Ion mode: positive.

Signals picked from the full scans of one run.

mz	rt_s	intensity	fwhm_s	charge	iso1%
145.048	239	4.6e1	2	-	-
338.006	239	5.6e1	4	-	-
700.271	239	5.2e1	4	1	42
174.967	239	3.8e1	6	-	-
1257.355	240	1.3e2	5	-	-
387.195	240	1.3e2	3	1	24
1258.340	240	1.0e2	5	1	46
225.147	240	9.5e1	3	1	19
843.327	240	7.2e1	3	-	-
341.132	240	5.7e1	4	-	-
149.094	240	4.8e1	2	-	-
163.110	240	4.0e1	3	-	-
432.260	241	1.0e2	4	-	-
442.136	241	7.6e1	3	-	-
343.114	242	5.7e1	3	-	-
191.032	242	4.6e1	4	-	-
977.376	242	7.6e1	4	1	44
503.180	245	4.3e1	4	-	-
237.074	246	9.4e1	2	-	-
359.160	246	4.4e1	4	-	-
141.958	247	7.7e1	18	-	-
714.248	247	3.7e1	7	-	-
538.185	248	7.7e1	3	-	-
343.114	248	4.6e1	6	-	-
251.087	249	6.7e1	3	-	-
186.956	249	6.3e1	24	-	-
699.126	249	1.1e2	4	2	55
354.117	250	1.5e2	3	-	-
1181.293	250	7.3e1	5	1	71
1375.337	250	7.2e1	4	-	-
698.629	250	7.1e1	4	-	-
355.114	250	6.3e1	6	-	-
1181.280	250	6.2e1	5	-	-
193.047	252	6.2e1	3	-	-
336.153	252	4.7e1	4	-	-
325.104	252	4.3e1	8	-	-
626.208	252	3.9e1	3	-	-
326.075	252	3.8e1	5	-	-
484.182	253	1.4e2	4	1	31
1373.354	253	9.5e1	4	1	66
476.303	253	6.2e1	3	-	-
741.217	253	4.6e1	3	-	-
509.167	253	4.1e1	3	-	-
303.131	254	6.4e1	3	-	-
648.078	255	1.5e2	4	1	67
633.117	255	5.0e1	3	-	-
487.027	255	6.3e1	4	-	-
1243.249	255	6.1e1	3	-	-
617.146	255	5.6e1	4	-	-
622.113	255	5.2e1	3	2	76
970.202	255	3.8e1	3	-	-
971.204	256	1.2e2	4	1	71
287.053	256	4.8e1	4	-	-
810.131	256	4.4e1	3	1	77
1189.317	256	4.1e1	3	1	59
231.045	256	1.5e2	5	-	-
377.035	256	1.4e2	2	-	-
700.160	256	1.1e2	3	-	-
361.088	256	9.9e1	3	-	-
972.187	256	7.8e1	5	-	-
346.087	256	5.3e1	4	-	-
109.027	256	4.3e1	4	-	-
127.038	257	1.5e2	3	-	-
231.048	257	1.5e2	4	-	-
118.066	257	5.6e1	4	-	-
418.071	257	4.1e1	4	-	-
339.099	257	3.9e1	4	-	-
417.065	257	7.3e1	5	-	-
1361.355	258	7.3e1	3	1	86
519.197	259	7.5e1	3	-	-
537.203	259	6.7e1	4	-	-
520.180	259	6.2e1	3	-	-
625.172	260	1.2e2	3	1	33
237.192	260	1.1e2	3	-	-
235.417	260	9.0e1	2	-	-
353.168	261	7.6e1	4	-	-
741.221	261	1.5e2	3	1	35
575.171	261	8.7e1	4	-	-
189.127	262	7.7e1	4	-	-
109.063	262	7.0e1	3	-	-
481.143	262	4.6e1	3	-	-
369.187	263	1.2e2	3	-	-
520.331	263	5.7e1	4	-	-
315.135	264	5.7e1	5	-	-
512.202	266	1.5e2	3	1	35
455.029	267	6.7e1	3	-	-
240.067	267	1.3e2	3	-	-
441.176	268	1.5e2	5	-	-
118.031	268	1.2e2	3	-	-
205.041	268	8.7e1	4	-	-
193.124	268	7.6e1	3	-	-
421.009	268	7.5e1	4	-	-
877.191	268	6.8e1	2	-	-
423.072	268	5.9e1	4	-	-
534.994	268	5.3e1	3	-	-
422.019	268	4.9e1	3	-	-
239.060	268	4.8e1	4	-	-
398.109	268	4.7e1	3	-	-
412.213	268	6.4e1	3	-	-
514.213	268	6.2e1	7	-	-
